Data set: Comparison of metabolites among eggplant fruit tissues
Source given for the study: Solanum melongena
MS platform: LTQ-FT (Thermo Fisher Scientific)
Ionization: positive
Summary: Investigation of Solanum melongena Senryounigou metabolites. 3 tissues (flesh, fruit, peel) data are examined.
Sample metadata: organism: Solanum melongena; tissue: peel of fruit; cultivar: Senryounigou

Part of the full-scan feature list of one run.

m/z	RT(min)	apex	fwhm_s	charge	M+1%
258.557	22.08	2.3e3	10	-	-
499.106	22.08	2.0e3	12	-	-
258.569	22.08	1.6e3	12	-	-
258.555	22.08	1.6e3	10	-	-
499.133	22.08	1.4e3	12	-	-
1068.980	22.12	2.0e3	15	-	-
517.052	22.12	9.2e2	15	-	-
380.042	22.12	7.8e2	23	-	-
517.179	22.16	1.9e3	15	-	-
609.217	22.16	1.6e3	23	-	-
188.017	22.16	8.3e2	49	-	-
378.050	22.25	8.9e2	60	-	-
810.983	22.25	8.3e2	15	-	-
610.248	22.29	7.7e2	21	-	-
1119.774	22.33	1.5e3	10	-	-
810.851	22.33	1.2e3	28	-	-
811.444	22.37	1.0e3	59	-	-
810.461	22.41	1.8e3	140	-	-
810.829	22.41	1.1e3	38	-	-
1101.825	22.41	1.0e3	26	-	-
1123.707	22.41	9.4e2	54	-	-
810.485	22.41	7.9e2	18	-	-
534.161	22.46	2.1e3	18	-	-
811.378	22.46	1.1e3	26	-	-
1047.466	22.50	3.5e3	8	-	-
376.018	22.50	2.0e3	15	-	-
1141.660	22.50	1.6e3	28	-	-
919.252	22.50	1.2e3	21	-	-
540.947	22.54	1.5e3	23	-	-
610.299	22.54	7.7e2	23	-	-
266.232	22.59	2.6e3	21	-	-
378.015	22.63	2.2e3	10	-	-
304.635	22.63	1.8e3	194	-	-
380.022	22.68	1.4e3	196	-	-
1118.630	22.71	1.7e3	28	1	102
1032.723	22.75	3.8e3	10	-	-
515.714	22.75	3.1e3	8	2	77
249.206	22.75	3.0e3	22	-	-
1066.468	22.75	2.7e3	10	-	-
378.016	22.75	2.5e3	10	-	-
1031.876	22.75	2.5e3	10	-	-
343.842	22.75	2.2e3	8	-	-
343.830	22.75	2.1e3	15	-	-
343.855	22.75	2.0e3	13	-	-
1102.618	22.75	1.6e3	61	-	-
1066.657	22.75	1.5e3	13	1	103
1031.100	22.75	1.1e3	8	-	-
1120.730	22.78	4.2e3	41	-	-
1031.236	22.78	3.8e3	8	2	141
343.834	22.78	3.6e3	8	-	-
515.782	22.78	3.6e3	15	-	-
376.029	22.78	3.5e3	687	-	-
1031.978	22.78	3.0e3	8	3	111
1031.847	22.78	3.0e3	13	2	113
1118.774	22.78	2.7e3	51	1	76
343.844	22.78	2.6e3	8	-	-
1031.174	22.78	2.2e3	10	1	102
1031.942	22.78	2.0e3	10	-	-
1031.072	22.78	1.8e3	13	-	-
343.822	22.78	1.8e3	10	-	-
198.185	22.78	1.7e3	15	-	-
343.863	22.78	1.6e3	8	-	-
380.024	22.78	1.5e3	85	-	-
609.242	22.78	1.3e3	128	-	-
1032.819	22.78	1.1e3	8	-	-
1066.506	22.82	3.1e3	15	1	85
1101.534	22.82	1.5e3	137	1	72
609.319	22.82	1.0e3	28	-	-
1102.602	22.82	1.0e3	28	-	-
1103.706	22.85	3.3e3	51	-	-
1066.428	22.85	2.4e3	10	-	-
378.050	22.85	1.2e3	51	-	-
1067.629	22.85	1.1e3	18	-	-
266.223	22.89	1.3e3	12	-	-
224.186	22.93	1.6e3	36	-	-
381.036	22.93	1.4e3	28	-	-
1139.614	22.93	1.3e3	30	-	-
610.259	22.93	1.1e3	64	-	-
611.287	22.97	1.4e3	21	-	-
540.612	23.01	2.0e3	30	3	93
551.853	23.01	1.5e3	21	-	-
1101.578	23.01	1.1e3	16	-	-
810.852	23.01	1.0e3	26	-	-
810.944	23.05	2.2e3	26	-	-
811.330	23.05	8.0e2	13	-	-
405.197	23.05	7.8e2	16	-	-
377.044	23.09	9.8e2	21	-	-
188.016	23.09	9.2e2	38	-	-
1101.826	23.09	9.1e2	18	-	-
811.919	23.14	2.1e3	30	-	-
1139.580	23.18	2.1e3	13	-	-
1141.658	23.18	1.7e3	26	-	-
378.015	23.23	2.0e3	11	-	-
1101.747	23.23	1.9e3	70	-	-
198.185	23.23	1.3e3	13	-	-
304.638	23.23	1.1e3	23	-	-
378.039	23.32	3.9e3	39	-	-
885.434	23.32	1.7e3	11	-	-
376.032	23.36	1.9e3	54	-	-
1117.223	23.40	4.1e3	9	1	35
1144.506	23.40	3.5e3	11	-	-
1117.150	23.40	3.5e3	9	-	-
372.498	23.40	3.4e3	9	-	-
1117.864	23.40	3.1e3	9	1	62
971.486	23.40	2.5e3	11	-	-
378.046	23.40	2.0e3	68	-	-
372.513	23.40	1.9e3	14	-	-
1117.077	23.40	1.5e3	24	-	-
1116.996	23.40	1.3e3	19	-	-
372.521	23.43	3.9e3	11	-	-
558.712	23.43	3.9e3	11	2	72
558.743	23.43	3.5e3	14	-	-
1119.692	23.43	3.5e3	34	-	-
559.004	23.43	2.9e3	9	-	-
269.809	23.43	2.2e3	19	-	-
1120.754	23.43	2.2e3	24	-	-
376.048	23.43	1.7e3	96	-	-
372.516	23.47	4.0e3	11	-	-
1152.493	23.47	3.9e3	16	1	68
1103.714	23.47	2.3e3	47	-	-
586.236	23.47	2.1e3	14	-	-
378.029	23.47	1.8e3	104	-	-
380.026	23.47	1.0e3	47	-	-
376.019	23.50	2.0e3	14	-	-
1152.676	23.50	2.0e3	21	-	-
1126.084	23.50	1.7e3	11	-	-
811.444	23.50	1.4e3	69	-	-
1152.633	23.54	2.6e3	24	-	-
376.024	23.54	2.0e3	21	-	-
610.269	23.54	7.7e2	20	-	-
1123.703	23.67	1.8e3	36	-	-
377.041	23.71	2.3e3	68	-	-
1139.743	23.71	1.5e3	18	-	-
1139.614	23.71	1.4e3	36	-	-
610.299	23.71	9.5e2	56	-	-
911.421	23.76	1.2e3	13	-	-
376.053	23.76	9.2e2	49	-	-
249.206	23.80	1.8e3	69	-	-
810.393	23.80	1.5e3	82	-	-
380.042	23.80	1.1e3	31	-	-
1101.825	23.80	1.1e3	41	-	-
1045.489	23.84	1.0e3	10	-	-
610.312	23.84	7.4e2	21	-	-
1189.565	23.89	2.8e3	8	-	-
811.920	23.89	2.8e3	115	-	-
1494.482	23.89	1.4e3	28	-	-
469.354	23.93	2.7e3	151	-	-
610.212	23.93	9.2e2	28	-	-
378.016	23.97	2.1e3	45	-	-
641.250	23.97	1.8e3	38	-	-
531.150	24.02	2.6e3	10	-	-
810.894	24.02	1.5e3	126	-	-
224.186	24.02	1.4e3	61	-	-
641.274	24.02	9.6e2	13	-	-
1139.704	24.06	1.3e3	44	-	-
376.013	24.06	5.5e2	18	-	-
378.016	24.10	2.2e3	12	-	-
236.184	24.10	2.2e3	31	-	-
611.288	24.10	1.3e3	36	-	-
810.372	24.19	2.8e3	493	-	-
659.261	24.19	1.4e3	10	-	-
1016.386	24.19	1.1e3	10	-	-
1119.632	24.19	9.9e2	20	-	-
609.320	24.19	8.2e2	54	-	-
379.046	24.19	7.4e2	20	-	-
376.058	24.19	6.7e2	15	-	-
376.019	24.22	2.1e3	46	-	-
249.206	24.22	1.8e3	36	-	-
377.044	24.22	1.1e3	41	-	-
1119.694	24.27	2.1e3	63	-	-
1102.620	24.31	1.2e3	13	-	-
609.149	24.31	9.3e2	15	-	-
810.483	24.31	8.0e2	26	-	-
1146.757	24.35	1.7e3	84	-	-
811.375	24.35	1.2e3	41	-	-
1102.539	24.35	1.1e3	72	-	-
611.289	24.40	1.1e3	51	-	-
1139.739	24.40	1.0e3	33	-	-
561.354	24.44	2.5e3	15	-	-
378.050	24.44	9.5e2	135	-	-
811.465	24.48	1.1e3	49	-	-
266.227	24.48	8.8e2	87	-	-
378.007	24.48	7.1e2	28	-	-
540.613	24.53	2.8e3	117	-	-
626.280	24.53	1.3e3	36	-	-
609.217	24.53	7.1e2	21	-	-
378.016	24.57	1.9e3	26	-	-
1030.393	24.57	1.5e3	18	-	-
1140.617	24.57	9.4e2	23	-	-
610.311	24.57	7.4e2	41	-	-
1013.367	24.61	3.5e3	13	1	32
541.282	24.61	1.8e3	23	-	-
1140.708	24.61	1.0e3	13	-	-
782.462	24.66	1.7e3	13	-	-
1123.705	24.66	1.4e3	41	-	-
1119.781	24.66	1.2e3	16	-	-
1118.854	24.66	8.6e2	28	-	-
405.203	24.70	9.1e2	51	-	-
641.271	24.70	8.4e2	10	-	-
376.053	24.74	9.1e2	79	-	-
609.044	24.74	7.7e2	18	-	-
376.019	24.78	1.8e3	31	-	-
1101.579	24.78	1.4e3	130	-	-
379.030	24.78	9.2e2	75	-	-
609.255	24.83	3.8e3	489	-	-
551.352	24.83	2.1e3	23	-	-
610.234	24.83	8.4e2	145	-	-
1123.732	24.83	8.2e2	23	-	-
224.186	24.87	3.7e3	15	-	-
1124.711	24.87	1.1e3	13	-	-
1032.410	24.87	9.4e2	13	-	-
1118.598	24.87	9.3e2	66	-	-
1017.396	24.91	1.6e3	28	-	-
1034.425	24.91	1.2e3	15	-	-
380.013	24.91	5.5e2	23	-	-
378.016	24.95	2.3e3	53	-	-
1102.620	24.95	1.4e3	68	-	-
1494.472	24.95	1.4e3	25	-	-
811.374	24.95	1.3e3	235	-	-
235.189	24.95	8.5e2	13	-	-
794.460	24.99	3.0e3	10	-	-
376.019	24.99	2.0e3	48	-	-
1101.827	24.99	9.1e2	28	-	-
1119.866	24.99	8.0e2	53	-	-
609.295	25.04	3.8e3	570	-	-
810.326	25.04	1.5e3	138	-	-
810.349	25.04	1.3e3	112	-	-
1018.399	25.04	1.2e3	25	-	-
249.206	25.16	1.7e3	74	-	-
781.447	25.16	1.4e3	20	-	-
626.280	25.21	1.3e3	33	-	-
224.187	25.21	1.1e3	25	-	-
1120.693	25.21	9.2e2	26	-	-
266.234	25.25	2.3e3	10	-	-
405.448	25.25	1.1e3	48	-	-
540.927	25.25	7.2e2	23	-	-
380.014	25.25	6.9e2	25	-	-
1102.578	25.29	1.3e3	33	-	-
1494.482	25.29	1.2e3	18	-	-
377.044	25.29	8.3e2	13	-	-
810.829	25.33	1.4e3	133	-	-
188.017	25.37	1.2e3	76	-	-
780.444	25.41	2.4e3	43	-	-
1139.614	25.41	1.4e3	53	-	-
1102.831	25.41	1.2e3	28	-	-
609.320	25.41	9.5e2	18	-	-
784.476	25.46	3.8e3	10	1	56
391.284	25.50	3.0e3	231	-	-
1119.778	25.50	1.8e3	82	-	-
376.032	25.50	1.8e3	353	-	-
609.229	25.50	1.5e3	209	-	-
1015.422	25.50	7.6e2	23	-	-
810.874	25.54	2.2e3	153	-	-
573.354	25.54	1.7e3	46	-	-
198.185	25.54	9.9e2	20	-	-
249.207	25.58	1.3e3	18	-	-
405.197	25.58	1.2e3	152	-	-
266.235	25.63	9.7e2	38	-	-
810.393	25.67	1.8e3	82	-	-
1013.365	25.67	1.1e3	18	-	-
405.203	25.67	1.1e3	15	-	-
117.589	25.67	6.9e2	36	-	-
474.307	25.71	3.0e3	13	-	-
1494.472	25.75	1.3e3	23	-	-
377.044	25.75	8.5e2	36	-	-
1124.603	25.75	7.9e2	18	-	-
1032.409	25.80	3.3e3	23	1	41
376.019	25.80	1.8e3	23	-	-
198.185	25.80	1.6e3	36	-	-
1125.687	25.80	1.3e3	33	-	-
377.045	25.80	1.2e3	21	-	-
236.180	25.84	6.5e2	21	-	-
378.016	25.88	2.1e3	28	-	-
1015.313	25.88	8.7e2	38	-	-
1142.660	25.88	8.5e2	10	-	-
540.927	25.88	7.8e2	15	-	-
551.340	25.88	5.8e2	26	-	-
1119.555	25.92	1.2e3	39	-	-
1123.729	25.92	1.0e3	31	-	-
1139.566	25.92	9.9e2	59	-	-
1120.821	25.92	9.3e2	21	-	-
380.022	25.96	1.2e3	96	-	-
236.186	25.96	1.2e3	15	-	-
1118.596	25.96	9.1e2	10	-	-
1104.709	26.05	1.2e3	56	-	-
782.460	26.09	3.3e3	26	-	-
378.016	26.09	2.2e3	13	-	-
611.286	26.14	1.4e3	48	-	-
379.043	26.14	1.0e3	16	-	-
1118.552	26.18	1.4e3	21	-	-
1120.692	26.18	1.2e3	36	-	-
1102.539	26.18	1.0e3	96	-	-
376.053	26.18	1.0e3	38	-	-
811.464	26.18	7.7e2	24	-	-
379.030	26.18	7.1e2	33	-	-
376.019	26.23	2.4e3	18	-	-
783.463	26.23	1.6e3	49	-	-
610.260	26.23	1.5e3	38	-	-
1118.773	26.27	2.3e3	41	-	-
249.206	26.27	2.1e3	80	-	-
304.634	26.27	1.8e3	479	-	-
391.290	26.27	8.2e2	26	-	-
376.019	26.31	2.5e3	48	-	-
378.021	26.31	2.1e3	615	-	-
1118.642	26.31	1.9e3	38	-	-
1140.618	26.31	1.3e3	46	-	-
1119.631	26.31	1.2e3	36	-	-
796.433	26.31	1.0e3	36	-	-
266.226	26.31	9.4e2	84	-	-
559.352	26.31	9.1e2	25	-	-
1118.361	26.31	8.7e2	10	-	-
610.246	26.31	6.8e2	21	-	-
379.048	26.31	6.4e2	24	-	-
188.017	26.36	1.0e3	136	-	-
525.270	26.40	3.9e3	10	-	-
344.150	26.40	3.3e3	10	-	-
560.307	26.40	3.2e3	13	-	-
189.015	26.40	9.8e2	36	-	-
577.385	26.44	3.5e3	12	-	-
1017.397	26.44	3.4e3	20	1	47
1119.694	26.44	2.4e3	25	-	-
378.016	26.44	2.1e3	18	-	-
608.274	26.44	9.4e2	20	-	-
188.018	26.44	8.9e2	22	-	-
1034.424	26.48	3.1e3	15	-	-
469.354	26.48	2.7e3	55	-	-
1147.763	26.48	1.1e3	36	-	-
1120.782	26.48	1.0e3	12	-	-
236.180	26.52	8.0e2	18	-	-
482.307	26.56	9.1e2	36	-	-
610.212	26.56	6.8e2	26	-	-
575.371	26.60	3.2e3	12	-	-
496.348	26.60	2.9e3	14	-	-
780.443	26.60	2.7e3	40	1	51
236.185	26.60	1.5e3	12	-	-
1103.630	26.60	8.7e2	19	-	-
577.385	26.64	4.0e3	9	-	-
600.271	26.64	4.0e3	9	-	-
1146.757	26.64	2.1e3	73	-	-
198.185	26.64	1.7e3	32	-	-
609.267	26.68	2.6e3	443	-	-
378.016	26.68	2.1e3	14	-	-
1101.535	26.68	1.4e3	201	-	-
611.288	26.68	1.3e3	26	-	-
810.481	26.68	6.5e2	48	2	126
380.023	26.72	1.0e3	85	-	-
610.247	26.72	1.0e3	29	-	-
391.291	26.72	8.1e2	16	-	-
561.356	26.76	1.3e3	19	-	-
797.430	26.76	7.0e2	19	-	-
680.328	26.80	3.4e3	18	-	-
1139.569	26.80	9.6e2	51	-	-
1102.838	26.80	7.7e2	21	-	-
377.033	26.80	6.4e2	16	-	-
663.301	26.84	2.3e3	21	-	-
664.304	26.84	1.6e3	18	-	-
551.339	26.84	8.3e2	18	-	-
235.188	26.84	5.9e2	19	-	-
794.417	26.88	1.7e3	12	-	-
1104.710	26.88	1.7e3	37	-	-
645.292	26.88	1.4e3	16	-	-
625.291	26.88	8.5e2	30	-	-
1139.524	26.88	6.9e2	19	-	-
782.459	26.91	4.0e3	16	1	50
559.338	26.91	2.3e3	20	-	-
560.308	26.91	1.1e3	11	-	-
522.356	26.95	2.2e3	78	-	-
405.203	26.95	9.9e2	45	-	-
559.353	26.95	8.9e2	49	-	-
796.462	26.99	1.2e3	18	-	-
794.482	26.99	1.2e3	30	-	-
1101.579	26.99	1.2e3	42	-	-
610.234	26.99	8.7e2	32	-	-
235.178	27.03	2.0e3	25	-	-
541.282	27.03	1.9e3	31	-	-
1034.423	27.03	1.4e3	20	-	-
382.029	27.03	1.2e3	34	-	-
379.045	27.03	8.7e2	34	-	-
117.589	27.03	7.9e2	34	-	-
1101.614	27.07	1.8e3	41	-	-
1119.779	27.07	1.8e3	39	-	-
1123.773	27.07	1.3e3	22	-	-
447.250	27.10	1.1e3	56	-	-
1118.597	27.10	8.9e2	64	-	-
188.018	27.10	7.8e2	38	-	-
811.920	27.14	2.8e3	267	-	-
1124.709	27.14	1.6e3	20	-	-
811.400	27.14	1.5e3	29	-	-
1142.661	27.14	1.2e3	36	-	-
1140.745	27.14	1.0e3	84	-	-
626.281	27.14	8.8e2	11	-	-
189.015	27.14	7.9e2	13	-	-
378.025	27.18	3.2e3	1207	-	-
1119.816	27.18	1.8e3	27	-	-
715.555	27.18	1.7e3	13	-	-
1102.537	27.18	1.2e3	65	-	-
248.159	27.18	8.7e2	59	-	-
798.449	27.18	7.3e2	13	-	-
235.168	27.18	6.0e2	23	-	-
378.016	27.21	2.4e3	32	-	-
